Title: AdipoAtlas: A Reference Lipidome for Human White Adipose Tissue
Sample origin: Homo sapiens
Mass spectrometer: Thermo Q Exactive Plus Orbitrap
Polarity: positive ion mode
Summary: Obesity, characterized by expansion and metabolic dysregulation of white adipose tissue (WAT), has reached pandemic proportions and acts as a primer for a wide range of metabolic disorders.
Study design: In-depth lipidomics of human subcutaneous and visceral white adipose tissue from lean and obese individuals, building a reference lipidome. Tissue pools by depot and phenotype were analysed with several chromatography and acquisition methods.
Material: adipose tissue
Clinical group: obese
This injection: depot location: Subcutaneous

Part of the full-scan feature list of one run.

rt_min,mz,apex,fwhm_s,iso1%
13.72,245.151,8.3e5,4,-
13.72,168.113,8.2e5,4,-
13.72,208.156,7.5e5,3,-
13.72,195.124,7.0e5,4,-
13.72,222.135,7.0e5,4,-
13.72,225.135,6.6e5,3,-
13.72,155.974,6.5e5,4,-
13.72,223.119,6.4e5,8,-
13.72,169.145,6.0e5,7,-
13.72,210.135,5.9e5,4,-
13.72,270.146,5.8e5,8,-
13.72,247.167,5.8e5,2,-
13.72,154.134,5.6e5,4,-
13.72,197.001,5.4e5,4,-
13.72,193.145,5.4e5,3,-
13.72,257.151,5.4e5,4,-
13.72,258.146,5.3e5,4,-
13.72,198.124,5.2e5,3,-
13.72,199.119,5.2e5,4,-
13.72,234.135,4.9e5,7,-
13.76,220.156,5.6e5,2,-
13.76,203.129,5.4e5,22,-
13.77,200.997,2.9e6,6,-
13.77,186.995,5.2e5,5,-
13.83,158.071,1.3e6,32,-
13.83,155.974,1.0e6,2,-
13.83,156.056,6.6e5,7,-
13.83,157.076,5.8e5,4,-
13.83,170.071,5.7e5,13,-
13.84,160.074,1.6e6,15,-
13.84,214.084,7.7e5,6,-
13.85,152.082,2.5e6,13,-
13.87,214.085,7.0e5,8,-
13.91,197.001,1.5e6,2,-
13.91,155.974,1.4e6,2,-
13.92,186.995,5.2e5,3,-
13.96,214.084,7.1e5,15,-
13.97,157.975,2.4e6,12,-
13.98,164.921,6.2e5,5,-
13.98,202.975,6.1e5,4,-
14.00,152.082,2.3e6,8,-
14.01,162.090,9.5e5,5,-
14.02,151.098,3.8e6,5,-
14.04,214.108,8.6e5,18,-
14.05,157.975,2.4e6,4,-
14.11,160.074,1.3e6,8,-
14.11,162.090,8.4e5,12,-
14.15,152.082,2.1e6,13,-
14.16,214.108,9.1e5,4,-
14.16,157.076,7.1e5,5,-
14.16,159.092,6.2e5,2,-
14.16,213.114,6.0e5,5,-
14.16,211.098,5.2e5,3,-
14.16,182.071,5.1e5,6,-
14.16,155.060,5.0e5,2,-
14.19,160.074,1.4e6,3,-
14.21,151.098,3.5e6,7,-
14.24,214.085,8.4e5,4,-
14.24,181.028,1.3e6,5,9
14.25,165.051,5.0e5,5,-
14.27,214.108,7.6e5,6,-
14.30,250.051,1.9e6,4,-
14.30,160.074,1.3e6,7,-
14.31,151.098,3.5e6,10,-
14.31,162.090,7.9e5,4,-
14.33,175.098,3.6e6,45,-
14.33,214.108,8.2e5,5,-
14.37,214.084,7.2e5,6,-
14.40,181.028,1.7e6,5,-
14.40,165.051,5.3e5,37,-
14.45,214.085,5.4e5,4,-
14.47,151.098,3.0e6,8,-
14.50,202.109,2.3e6,9,-
14.58,214.095,5.6e5,11,-
14.60,160.074,1.4e6,12,-
14.63,198.185,3.7e6,116,-
14.63,162.090,1.0e6,40,-
14.63,214.084,7.9e5,11,-
14.65,202.994,6.0e5,39,-
14.66,217.120,3.0e6,2,-
14.66,192.124,2.5e6,26,-
14.66,231.135,8.6e5,24,-
14.66,219.135,6.8e5,26,-
14.66,186.995,5.1e5,4,-
14.68,268.998,4.9e5,3,-
14.74,202.109,2.4e6,13,-
14.75,152.082,2.4e6,38,-
14.75,159.067,1.4e6,33,-
14.75,160.074,1.3e6,4,-
14.75,197.001,6.6e5,2,-
14.75,155.974,5.0e5,2,-
14.76,171.092,4.9e5,6,-
14.77,202.975,5.7e5,13,-
14.78,157.076,7.2e5,5,-
14.78,162.066,5.9e5,163,-
14.81,164.921,4.8e5,16,-
14.86,194.104,5.6e5,18,-
14.90,153.113,3.3e6,26,-
14.90,165.113,3.2e6,26,9
14.90,158.092,1.7e6,26,-
14.92,214.108,9.8e5,30,-
14.93,160.074,1.1e6,4,-
14.96,156.056,7.8e5,7,-
14.97,160.087,1.6e6,175,-
14.97,162.103,1.5e6,30,-
14.97,184.087,5.2e5,7,-
14.97,176.082,5.0e5,30,-
14.99,187.098,1.4e6,176,-
14.99,185.082,7.4e5,30,-
